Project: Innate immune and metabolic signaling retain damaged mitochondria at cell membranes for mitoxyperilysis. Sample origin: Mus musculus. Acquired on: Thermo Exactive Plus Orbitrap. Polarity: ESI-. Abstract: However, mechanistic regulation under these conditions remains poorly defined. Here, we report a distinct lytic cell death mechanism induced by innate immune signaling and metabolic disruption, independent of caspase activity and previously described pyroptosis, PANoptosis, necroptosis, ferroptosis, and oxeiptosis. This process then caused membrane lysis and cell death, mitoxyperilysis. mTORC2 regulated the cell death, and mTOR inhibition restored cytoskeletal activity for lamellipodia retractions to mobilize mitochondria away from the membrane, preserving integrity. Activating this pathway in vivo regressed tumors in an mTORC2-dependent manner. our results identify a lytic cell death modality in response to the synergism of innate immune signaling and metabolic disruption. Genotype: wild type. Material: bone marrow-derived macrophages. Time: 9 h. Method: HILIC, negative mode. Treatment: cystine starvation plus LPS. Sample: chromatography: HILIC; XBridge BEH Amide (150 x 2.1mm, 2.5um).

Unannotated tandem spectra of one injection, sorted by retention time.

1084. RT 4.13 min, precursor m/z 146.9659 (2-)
61.988   100

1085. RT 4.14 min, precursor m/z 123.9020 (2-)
59.177   1 / 61.379   1 / 71.589   1 / 75.520   1 / 75.579   1 / 75.911   1 /
80.098   1 / 83.213   1 / 84.839   1 / 85.568   1 / 86.943   1 / 89.329   1 /
91.633   1 / 91.723   1 / 96.309   1 / 97.170   1 / 99.772   1 / 105.176   1 /
123.902   100 / 127.842   1 / 133.614   1 / 138.572   1

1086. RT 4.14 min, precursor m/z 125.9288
55.898   1 / 56.896   1 / 59.019   1 / 61.065   1 / 61.076   1 / 106.008   1 /
110.069   1 / 125.929   100

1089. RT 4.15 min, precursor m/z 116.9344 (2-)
99.926   64 / 116.934   100

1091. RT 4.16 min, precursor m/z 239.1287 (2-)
91.022   8 / 154.064   19 / 167.144   6 / 182.059   2 / 195.139   64 / 223.028   100

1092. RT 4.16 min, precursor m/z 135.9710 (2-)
79.957   1 / 80.965   7 / 82.961   1 / 87.848   1 / 105.960   3 / 109.942   4 /
130.658   1 / 135.971   100

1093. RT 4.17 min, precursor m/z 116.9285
99.926   11 / 116.929   100

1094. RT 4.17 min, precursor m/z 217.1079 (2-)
58.232   2 / 74.235   2 / 78.236   2 / 80.965   13 / 85.066   3 / 87.045   11 /
91.633   4 / 115.196   2 / 131.035   100 / 133.609   3 / 134.289   2 / 137.024   34 /
141.056   9 / 145.692   2 / 159.066   11 / 173.315   2 / 177.778   2 / 178.996   3 /
202.898   3 / 209.253   2 / 217.108   41

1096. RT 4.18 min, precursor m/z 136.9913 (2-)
58.240   3 / 64.970   4 / 69.034   5 / 73.029   5 / 76.371   3 / 79.957   36 /
80.599   3 / 83.277   3 / 85.225   3 / 85.866   3 / 86.004   3 / 91.043   6 /
91.632   18 / 91.635   3 / 93.034   67 / 107.339   3 / 111.395   3 / 119.903   3 /
132.021   4 / 133.557   3 / 136.991   100 / 146.355   3

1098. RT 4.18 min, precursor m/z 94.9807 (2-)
57.276   1 / 58.027   1 / 62.363   1 / 63.650   1 / 79.348   1 / 79.367   1 /
79.957   24 / 94.981   100 / 104.524   1 / 111.525   1

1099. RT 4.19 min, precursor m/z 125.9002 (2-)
51.372   1 / 58.974   1 / 60.917   1 / 68.715   1 / 88.235   1 / 99.372   2 /
105.007   1 / 106.351   1 / 115.171   1 / 115.973   1 / 125.900   100 / 141.594   1

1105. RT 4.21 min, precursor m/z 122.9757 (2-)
79.957   57 / 91.632   2 / 94.981   50 / 122.976   100

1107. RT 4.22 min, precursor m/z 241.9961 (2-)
79.957   31 / 80.965   6 / 91.632   10 / 96.348   3 / 140.003   4 / 185.015   3 /
197.987   22 / 198.299   3 / 203.966   45 / 208.007   23 / 218.976   100 / 219.980   5 /
237.022   30 / 238.024   4 / 241.996   18 / 249.052   3 / 251.031   3 / 252.021   69 /
253.024   5 / 276.401   3 / 304.268   4 / 465.255   3

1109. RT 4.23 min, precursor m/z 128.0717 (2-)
58.359   11 / 59.925   10 / 60.586   10 / 61.351   10 / 63.602   11 / 66.545   10 /
73.352   10 / 76.263   10 / 79.108   13 / 79.110   12 / 79.298   11 / 82.091   10 /
82.340   11 / 83.050   14 / 90.131   12 / 95.061   13 / 101.065   13 / 120.919   14 /
128.072   100 / 144.120   13

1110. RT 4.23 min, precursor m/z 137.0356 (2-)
51.781   2 / 60.182   3 / 64.970   5 / 66.435   3 / 71.854   3 / 76.668   3 /
76.986   3 / 79.957   45 / 83.797   3 / 91.043   7 / 91.633   3 / 91.703   3 /
93.034   100 / 96.915   3 / 97.692   3 / 137.036   68 / 144.031   4

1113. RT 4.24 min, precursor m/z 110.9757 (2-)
79.957   9 / 80.965   2 / 95.952   2 / 110.976   100

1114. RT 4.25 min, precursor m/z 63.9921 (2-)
54.352   1 / 63.992   100

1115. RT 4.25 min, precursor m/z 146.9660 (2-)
61.988   100

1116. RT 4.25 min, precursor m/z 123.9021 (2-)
50.187   1 / 53.815   1 / 54.617   1 / 55.898   1 / 56.540   1 / 67.951   1 /
74.832   1 / 78.659   1 / 79.245   1 / 91.633   5 / 96.082   1 / 97.946   1 /
98.306   1 / 107.805   1 / 107.834   1 / 111.289   1 / 117.555   1 / 123.902   100 /
132.442   1 / 140.845   1

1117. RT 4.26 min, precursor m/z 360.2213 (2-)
50.341   1 / 59.393   1 / 77.442   1 / 77.684   1 / 79.957   2 / 80.753   1 /
81.886   1 / 82.791   1 / 93.214   1 / 98.702   1 / 104.760   1 / 121.626   1 /
153.448   1 / 225.588   1 / 235.529   1 / 293.895   1 / 343.253   1 / 360.222   100

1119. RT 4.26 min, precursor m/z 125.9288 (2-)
52.844   1 / 53.367   1 / 57.230   1 / 60.525   2 / 63.777   1 / 67.940   2 /
112.993   2 / 116.487   2 / 123.969   2 / 125.929   100 / 131.389   2 / 132.671   2

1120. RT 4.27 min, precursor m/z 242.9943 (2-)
79.957   48 / 81.953   7 / 128.001   7 / 142.001   8 / 174.581   8 / 185.016   9 /
197.987   27 / 203.966   11 / 205.962   39 / 208.007   11 / 218.977   38 / 219.980   7 /
220.973   100 / 237.022   46 / 238.024   8 / 242.994   12 / 252.021   93 / 252.327   7 /
253.026   10 / 261.042   7 / 405.244   7 / 448.013   8

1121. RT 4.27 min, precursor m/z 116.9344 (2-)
73.029   6 / 99.926   77 / 116.934   100

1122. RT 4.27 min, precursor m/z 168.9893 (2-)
53.598   6 / 70.248   6 / 72.847   6 / 77.643   7 / 81.847   7 / 84.436   7 /
86.499   6 / 87.896   9 / 107.258   7 / 108.603   7 / 109.135   8 / 110.984   7 /
112.197   7 / 125.097   73 / 134.520   7 / 142.267   7 / 168.990   100

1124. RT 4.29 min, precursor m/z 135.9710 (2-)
79.957   1 / 80.965   7 / 105.960   3 / 109.942   2 / 135.971   100

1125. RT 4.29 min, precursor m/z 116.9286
99.926   12 / 116.929   100

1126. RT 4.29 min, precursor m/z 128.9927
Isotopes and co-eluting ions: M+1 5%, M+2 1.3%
85.029   12 / 128.993   100

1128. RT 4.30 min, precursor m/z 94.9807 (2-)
53.295   1 / 55.995   1 / 58.254   1 / 65.163   1 / 65.858   1 / 75.405   1 /
79.957   24 / 81.022   1 / 81.909   1 / 91.506   1 / 94.981   100

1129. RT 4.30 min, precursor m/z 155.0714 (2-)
59.930   5 / 60.014   5 / 67.134   4 / 68.084   5 / 68.742   5 / 76.488   5 /
85.487   5 / 87.896   5 / 87.907   5 / 91.633   19 / 95.934   5 / 96.960   30 /
98.001   11 / 99.945   5 / 111.045   5 / 111.082   100 / 113.025   6 / 113.061   9 /
122.956   11 / 129.092   13 / 151.223   6 / 155.072   43

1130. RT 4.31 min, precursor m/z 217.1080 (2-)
57.034   5 / 59.478   3 / 74.422   3 / 75.844   3 / 79.957   6 / 80.965   28 /
85.065   4 / 85.108   3 / 87.045   14 / 93.034   4 / 120.324   3 / 127.614   3 /
130.641   3 / 131.035   100 / 137.024   68 / 159.066   7 / 160.998   3 / 162.637   3 /
173.999   3 / 186.919   3 / 217.108   52 / 228.480   3

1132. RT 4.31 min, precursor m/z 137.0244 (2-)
64.970   2 / 79.957   21 / 93.034   100 / 137.024   74

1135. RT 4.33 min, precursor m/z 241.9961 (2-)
79.957   28 / 140.003   7 / 155.989   3 / 185.015   8 / 197.987   17 / 203.965   38 /
208.008   12 / 218.976   100 / 219.979   9 / 222.982   2 / 235.955   3 / 237.021   32 /
241.996   13 / 252.021   60 / 253.025   3 / 317.049   2 / 366.439   2

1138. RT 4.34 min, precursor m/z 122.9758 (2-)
79.957   57 / 94.981   45 / 122.976   100

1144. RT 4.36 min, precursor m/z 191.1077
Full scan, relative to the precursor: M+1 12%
50.246   2 / 75.828   2 / 77.371   2 / 89.856   2 / 90.197   2 / 94.463   2 /
103.384   2 / 106.617   2 / 112.651   2 / 114.777   2 / 125.669   2 / 140.577   2 /
158.216   2 / 182.007   2 / 191.108   100

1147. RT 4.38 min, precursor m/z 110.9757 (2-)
50.074   1 / 53.031   1 / 56.164   1 / 59.761   1 / 76.341   1 / 79.957   8 /
80.965   1 / 81.241   1 / 83.050   1 / 91.634   1 / 95.935   1 / 95.952   2 /
96.932   1 / 97.845   1 / 105.077   1 / 110.976   100 / 116.195   1 / 116.959   1 /
121.135   1 / 123.531   1

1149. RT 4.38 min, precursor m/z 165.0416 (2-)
92.027   36 / 93.035   34 / 136.017   47 / 137.024   100 / 149.010   25

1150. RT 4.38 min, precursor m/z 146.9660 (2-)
61.988   100

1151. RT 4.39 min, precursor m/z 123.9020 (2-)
55.040   1 / 60.495   1 / 64.944   1 / 69.452   1 / 69.575   1 / 79.957   1 /
81.129   1 / 82.142   1 / 87.547   1 / 87.632   1 / 91.633   1 / 96.803   1 /
99.041   1 / 103.375   1 / 123.902   100

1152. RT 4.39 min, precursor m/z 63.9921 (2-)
54.351   1 / 63.992   100

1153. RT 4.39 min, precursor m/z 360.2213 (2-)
59.327   1 / 60.361   1 / 62.432   1 / 65.093   1 / 67.662   1 / 79.957   1 /
83.780   1 / 86.490   1 / 87.512   1 / 94.020   1 / 109.659   1 / 124.008   2 /
126.411   1 / 150.719   1 / 159.433   1 / 164.666   1 / 179.375   1 / 191.870   1 /
220.532   1 / 230.420   1 / 267.251   1 / 360.222   100

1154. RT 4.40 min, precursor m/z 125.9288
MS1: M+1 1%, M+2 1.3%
54.084   1 / 70.901   1 / 82.992   2 / 125.929   100

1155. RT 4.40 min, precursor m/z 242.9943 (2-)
79.957   32 / 90.577   6 / 104.261   7 / 136.861   6 / 143.884   6 / 155.989   6 /
178.668   6 / 185.015   10 / 190.518   6 / 197.987   23 / 198.991   8 / 205.963   40 /
208.888   6 / 218.977   26 / 219.980   11 / 220.973   100 / 237.021   53 / 252.021   58 /
253.025   22 / 255.789   6 / 382.835   7 / 447.667   7

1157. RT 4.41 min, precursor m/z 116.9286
99.926   11 / 116.929   100

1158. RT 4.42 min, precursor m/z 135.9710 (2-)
79.957   1 / 80.965   9 / 91.632   1 / 92.027   3 / 105.960   3 / 109.942   2 /
135.971   100

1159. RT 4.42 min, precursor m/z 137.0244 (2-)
79.957   8 / 93.034   100 / 95.050   3 / 137.024   76

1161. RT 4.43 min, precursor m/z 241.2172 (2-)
53.942   1 / 56.282   1 / 61.154   1 / 61.453   1 / 62.205   1 / 65.030   1 /
72.250   1 / 90.884   1 / 104.917   1 / 106.644   1 / 113.088   1 / 163.786   1 /
221.788   1 / 225.025   1 / 241.217   100 / 258.575   1

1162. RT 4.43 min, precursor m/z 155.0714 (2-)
59.013   6 / 60.648   3 / 65.287   2 / 66.543   3 / 71.161   2 / 72.635   3 /
91.634   5 / 93.590   2 / 95.050   46 / 96.960   16 / 98.527   3 / 102.667   3 /
104.785   3 / 110.031   3 / 111.045   16 / 111.082   7 / 111.730   3 / 113.061   100 /
135.615   3 / 137.061   23 / 151.807   3 / 155.071   99

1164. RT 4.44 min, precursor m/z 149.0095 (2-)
53.388   3 / 54.099   2 / 54.946   2 / 55.369   2 / 56.809   2 / 61.064   3 /
67.256   2 / 70.764   3 / 77.437   3 / 79.696   2 / 86.241   3 / 91.632   5 /
97.193   3 / 108.434   3 / 149.010   100 / 151.067   3 / 163.308   3

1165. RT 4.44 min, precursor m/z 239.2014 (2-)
54.591   2 / 57.145   2 / 61.248   2 / 63.206   2 / 64.324   2 / 69.527   2 /
83.014   3 / 86.713   3 / 91.022   4 / 99.772   2 / 110.489   3 / 111.631   2 /
116.057   2 / 117.354   3 / 195.139   6 / 214.509   3 / 223.028   75 / 233.983   2 /
239.202   100

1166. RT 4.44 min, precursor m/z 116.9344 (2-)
73.029   7 / 99.926   67 / 116.934   100

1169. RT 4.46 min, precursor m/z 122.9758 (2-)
64.970   2 / 79.957   49 / 91.632   2 / 91.635   2 / 94.981   52 / 122.976   100

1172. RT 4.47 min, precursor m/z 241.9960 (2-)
52.014   3 / 55.964   3 / 59.078   4 / 68.517   3 / 70.072   3 / 79.957   30 /
80.965   5 / 149.707   4 / 151.185   4 / 155.989   9 / 185.015   4 / 197.986   9 /
203.965   38 / 208.007   18 / 218.976   100 / 219.981   6 / 237.022   27 / 252.021   62

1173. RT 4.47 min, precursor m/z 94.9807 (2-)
50.077   1 / 54.700   1 / 56.793   1 / 64.889   1 / 66.396   1 / 67.030   1 /
70.746   1 / 77.538   1 / 79.957   27 / 88.996   1 / 88.999   1 / 89.109   1 /
91.634   1 / 94.981   100 / 104.097   1

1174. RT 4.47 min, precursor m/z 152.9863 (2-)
50.143   3 / 51.037   3 / 62.390   3 / 69.554   3 / 76.970   18 / 78.510   3 /
79.957   35 / 92.107   3 / 94.570   3 / 96.960   16 / 101.588   3 / 114.971   3 /
120.960   88 / 123.505   3 / 130.710   3 / 146.008   3 / 152.986   100

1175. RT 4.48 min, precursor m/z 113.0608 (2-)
55.412   7 / 58.396   8 / 60.793   9 / 68.995   100 / 69.034   41 / 75.355   8 /
79.000   8 / 82.375   7 / 82.511   8 / 95.050   95 / 98.037   38 / 109.489   8 /
113.061   38 / 121.290   9 / 125.668   8 / 128.541   10

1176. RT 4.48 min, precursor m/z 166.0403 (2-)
74.990   3 / 75.990   2 / 92.027   9 / 93.001   3 / 93.030   12 / 93.034   3 /
94.038   18 / 136.016   8 / 137.020   24 / 137.025   13 / 138.028   54 / 149.009   14 /
150.009   100 / 166.040   39

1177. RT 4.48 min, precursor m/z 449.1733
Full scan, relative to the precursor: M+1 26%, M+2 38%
56.937   65 / 67.974   61 / 69.042   64 / 118.939   65 / 202.768   76 / 218.125   75 /
385.107   81 / 435.771   83 / 441.931   100

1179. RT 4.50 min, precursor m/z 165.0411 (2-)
74.990   5 / 91.022   2 / 92.027   16 / 93.001   3 / 93.034   16 / 136.017   23 /
137.024   46 / 149.010   100 / 165.041   40

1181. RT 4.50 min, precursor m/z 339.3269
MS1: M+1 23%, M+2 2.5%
339.201   2 / 339.327   100

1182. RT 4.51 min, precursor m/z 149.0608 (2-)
92.027   2 / 93.001   1 / 93.034   3 / 105.071   1 / 120.022   5 / 127.406   1 /
139.123   1 / 149.061   100
